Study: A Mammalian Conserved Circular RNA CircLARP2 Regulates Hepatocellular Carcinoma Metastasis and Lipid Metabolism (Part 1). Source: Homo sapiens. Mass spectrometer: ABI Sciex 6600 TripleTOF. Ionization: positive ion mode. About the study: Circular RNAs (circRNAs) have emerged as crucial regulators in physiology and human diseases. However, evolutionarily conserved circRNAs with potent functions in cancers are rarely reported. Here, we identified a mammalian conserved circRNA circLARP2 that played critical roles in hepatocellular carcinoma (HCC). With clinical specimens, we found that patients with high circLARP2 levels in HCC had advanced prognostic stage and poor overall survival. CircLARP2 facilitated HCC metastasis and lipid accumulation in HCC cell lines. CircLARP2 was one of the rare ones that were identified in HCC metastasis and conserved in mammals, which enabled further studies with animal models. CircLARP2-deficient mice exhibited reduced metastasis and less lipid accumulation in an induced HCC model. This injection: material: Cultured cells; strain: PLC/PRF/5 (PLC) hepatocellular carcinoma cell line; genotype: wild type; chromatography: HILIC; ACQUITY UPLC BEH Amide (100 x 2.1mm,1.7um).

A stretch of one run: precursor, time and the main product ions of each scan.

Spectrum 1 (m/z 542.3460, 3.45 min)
M/Z               RelativeIntensity
98.9171           14
184.0606          28
184.0740          100
234.1424          14
366.7085          14

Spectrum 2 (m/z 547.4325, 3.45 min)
M/Z               RelativeIntensity
109.0991          100

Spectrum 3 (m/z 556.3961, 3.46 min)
M/Z               RelativeIntensity
71.0370           50
104.1070          100
177.0519          25
179.0413          25
181.0305          25
236.0211          25
285.0407          25
287.0323          25
287.0562          25
308.7526          25
324.7296          25
324.7499          25
338.0385          25
340.0490          50
342.0446          25
371.2324          25
448.0347          25
450.0417          50
501.0576          25
503.0255          25
503.0601          25
556.3885          100

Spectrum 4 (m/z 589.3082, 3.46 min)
M/Z               RelativeIntensity
137.0393          50
137.0525          100
326.1518          50

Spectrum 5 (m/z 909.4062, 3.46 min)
M/Z               RelativeIntensity
909.4631          33
909.5605          100
909.5775          33
909.5987          33

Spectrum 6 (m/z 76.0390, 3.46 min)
M/Z               RelativeIntensity
43.0294           100

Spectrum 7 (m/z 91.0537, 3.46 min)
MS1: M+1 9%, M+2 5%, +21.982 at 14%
M/Z               RelativeIntensity
62.0085           20
63.0184           20
65.0412           100
91.0575           80

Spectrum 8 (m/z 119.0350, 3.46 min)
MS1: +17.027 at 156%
M/Z               RelativeIntensity
91.0535           100

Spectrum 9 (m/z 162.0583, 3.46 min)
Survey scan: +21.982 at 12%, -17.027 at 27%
M/Z               RelativeIntensity
56.0508           67
58.0621           67
58.9974           100
73.0095           33
94.0355           33
99.0233           33
117.0473          33
134.0585          33
162.0622          67

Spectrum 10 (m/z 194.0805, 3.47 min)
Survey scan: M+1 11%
M/Z               RelativeIntensity
65.0367           4
76.0421           7
91.0535           100

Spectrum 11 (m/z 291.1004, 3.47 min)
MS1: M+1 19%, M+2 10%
M/Z               RelativeIntensity
56.0466           25
71.0477           25
97.0075           25
97.0199           25
98.0594           50
101.0034          25
111.0244          75
113.0039          75
116.0143          25
128.0695          25
130.0523          25
130.0859          50
145.0254          25
156.0440          100
156.0633          50
156.0721          25
159.0318          50
172.0450          25
200.0334          50
200.0434          50
242.0368          25

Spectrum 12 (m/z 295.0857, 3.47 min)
M/Z               RelativeIntensity
94.0383           9
137.0443          100
138.0364          9
156.0511          9
178.0630          9
251.1166          9

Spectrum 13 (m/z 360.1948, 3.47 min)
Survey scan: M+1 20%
M/Z               RelativeIntensity
97.0061           50
182.1477          100
200.1626          50
205.1033          50
223.1031          50
240.1277          100
256.0934          50
268.1321          50

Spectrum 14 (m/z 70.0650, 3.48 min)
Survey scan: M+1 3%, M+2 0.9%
M/Z               RelativeIntensity
41.0389           100
68.0513           50

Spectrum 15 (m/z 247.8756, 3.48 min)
M/Z               RelativeIntensity
118.0635          8
119.0673          12
130.0650          17
131.0638          25
132.0776          15
133.0824          31
143.0690          10
144.0793          6
145.0829          11
146.0578          28
147.0666          50
159.0920          30
160.0950          100
161.0798          4
170.0619          5
170.0784          7
171.0602          27
188.0763          11
189.0720          41
202.1096          4

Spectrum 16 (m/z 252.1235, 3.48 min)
M/Z               RelativeIntensity
60.0784           67
123.0453          67
131.0734          67
135.0610          33
145.0778          33
146.0493          33
148.9728          33
148.9934          67
160.0950          67
166.9954          100
188.0936          33
189.0758          33
193.0108          100
193.0265          67

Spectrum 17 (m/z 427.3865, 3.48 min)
M/Z               RelativeIntensity
144.0978          25
144.1096          25
161.1190          25
338.3150          25
338.3434          25
367.3491          25
410.3666          50
427.3801          100

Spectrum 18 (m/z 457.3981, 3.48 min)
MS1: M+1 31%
M/Z               RelativeIntensity
380.3084          20
398.3100          40
398.3268          20
457.3959          100

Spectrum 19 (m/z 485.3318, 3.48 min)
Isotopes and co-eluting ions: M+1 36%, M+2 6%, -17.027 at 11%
M/Z               RelativeIntensity
104.0998          50
130.0458          100
147.0632          50
218.1127          50

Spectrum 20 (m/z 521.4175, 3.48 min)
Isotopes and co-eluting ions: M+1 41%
M/Z               RelativeIntensity
71.0808           50
85.0611           50
95.0877           50
97.0711           50
163.1139          100

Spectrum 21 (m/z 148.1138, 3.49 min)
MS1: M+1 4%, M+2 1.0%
M/Z               RelativeIntensity
42.0369           5
44.0512           10
45.0142           10
45.0350           96
45.0557           15
56.0465           5
58.0632           25
59.8988           5
60.0795           100
71.0725           5
84.0467           5
86.0932           5
89.0267           5
89.0360           20
104.0868          10
130.0970          15

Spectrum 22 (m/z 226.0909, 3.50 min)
M/Z               RelativeIntensity
58.0621           5
60.0817           24
78.9814           19
107.0437          5
122.0015          10
122.9953          100
130.1035          10
149.0054          5
167.0152          5
208.0742          14
226.0933          46

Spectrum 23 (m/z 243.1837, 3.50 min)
M/Z               RelativeIntensity
60.0806           3
104.1069          100

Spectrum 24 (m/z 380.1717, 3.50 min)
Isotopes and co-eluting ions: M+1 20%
M/Z               RelativeIntensity
104.1083          25
137.0474          5
151.0570          5
172.1093          5
230.1279          5
291.1008          5
380.1767          100

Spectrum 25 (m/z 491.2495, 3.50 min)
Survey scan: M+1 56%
M/Z               RelativeIntensity
72.0771           20
86.0984           100
98.0565           10
173.1248          20
174.0486          10
183.1123          10
201.1259          30
203.0736          10
205.1132          30
259.1494          10
287.1440          30
287.1559          10
300.1732          10
300.2073          20
318.2015          10
356.1480          10
356.1666          10
473.2027          10

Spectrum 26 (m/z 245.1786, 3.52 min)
M/Z               RelativeIntensity
60.0795           5
86.0920           6
104.1070          100

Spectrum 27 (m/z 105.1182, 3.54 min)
M/Z               RelativeIntensity
42.0351           3
43.0138           3
44.0513           34
45.0360           65
45.0567           41
46.0383           31
46.0621           14
58.0665           61
59.0687           79
60.0807           76
61.0825           100

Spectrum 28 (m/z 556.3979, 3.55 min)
M/Z               RelativeIntensity
73.0348           3
86.0947           3
88.0629           3
104.1042          78
179.0415          5
181.0382          8
184.0703          5
184.0837          3
285.0576          5
287.0493          6
287.0612          3
289.0455          3
324.7299          3
338.0441          3
340.0364          6
340.0519          5
340.0675          3
342.0605          3
393.0331          3
393.0526          5
395.0499          6
395.0695          3
446.0327          3
446.0564          3
448.0590          5
450.0243          3
450.0690          3
499.0658          5
501.0266          3
501.0518          3
503.0606          5
556.3990          100

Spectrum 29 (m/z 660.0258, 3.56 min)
M/Z               RelativeIntensity
133.0775          50
287.0441          50
338.0436          100
339.0442          50
340.0255          50
340.0437          50
342.0523          50
426.6744          50

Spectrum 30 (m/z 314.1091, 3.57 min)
M/Z               RelativeIntensity
132.0356          25
136.0672          50
137.0459          50
137.0623          25
145.0897          25
165.0327          50
168.0484          75
182.0623          100
268.0929          25

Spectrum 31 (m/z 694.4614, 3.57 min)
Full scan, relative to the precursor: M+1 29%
M/Z               RelativeIntensity
112.8949          11
184.0682          100
186.0812          11
366.7245          11
694.4626          90

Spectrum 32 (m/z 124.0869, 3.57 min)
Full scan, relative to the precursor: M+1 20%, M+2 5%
M/Z               RelativeIntensity
42.0305           100
42.0378           100

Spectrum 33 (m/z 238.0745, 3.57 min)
M/Z               RelativeIntensity
56.0455           50
58.9963           50
84.0403           50
86.9887           50
107.0480          50
110.0596          100
120.0352          50
120.0475          50
131.0686          50
132.0437          100
136.0786          50
146.0594          50
165.0345          100
174.0709          50
192.0592          50

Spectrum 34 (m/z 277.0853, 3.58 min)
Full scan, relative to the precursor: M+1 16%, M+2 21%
M/Z               RelativeIntensity
71.0465           12
80.0440           12
84.0442           24
97.0074           36
114.0339          12
114.0429          36
114.0534          12
116.0082          12
125.0014          12
131.0107          12
142.0338          100
170.0270          24
174.0505          12
174.0616          12
174.0765          12
200.0313          24

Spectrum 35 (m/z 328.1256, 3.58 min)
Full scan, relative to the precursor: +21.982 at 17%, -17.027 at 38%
M/Z               RelativeIntensity
60.0534           33
97.0240           33
109.0594          33
168.0793          33
196.0703          33
196.0840          100
196.0939          33
255.0868          33
262.0963          33
267.1090          33

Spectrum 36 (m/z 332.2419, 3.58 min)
M/Z               RelativeIntensity
60.0762           25
85.0274           100
135.1164          25
157.0743          25
159.0335          75

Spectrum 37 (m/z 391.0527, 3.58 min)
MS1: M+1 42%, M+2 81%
M/Z               RelativeIntensity
57.0674           25
71.0844           25
88.0588           50
105.0885          25
137.0425          75
149.0277          100
177.0368          25
177.0499          25
232.0419          25
237.0216          25
285.0453          25

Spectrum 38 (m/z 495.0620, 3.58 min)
M/Z               RelativeIntensity
46.0659           50
137.0376          100
177.0424          50
184.0662          50
414.3128          100

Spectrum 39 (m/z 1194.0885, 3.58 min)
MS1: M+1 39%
M/Z               RelativeIntensity
711.0767          16
817.0817          32
819.0632          32
819.0873          48
821.0592          64
821.0833          48
823.0213          16
823.0455          16
823.1019          16
868.0587          16
870.0347          16
870.0803          16
871.0836          16
872.0253          64
872.0627          79
872.1166          32
873.0423          32
873.0672          32
873.1046          16
874.0308          32
874.0765          100
874.1471          32
876.0385          48
876.0676          48
876.0926          16
876.1134          48
899.5310          16
900.5217          16
900.5681          16
925.0474          16
925.1073          16
927.0359          16
927.0915          64
953.5963          16

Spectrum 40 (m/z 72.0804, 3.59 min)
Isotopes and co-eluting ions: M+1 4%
M/Z               RelativeIntensity
55.0547           50
56.0486           50
72.0830           100
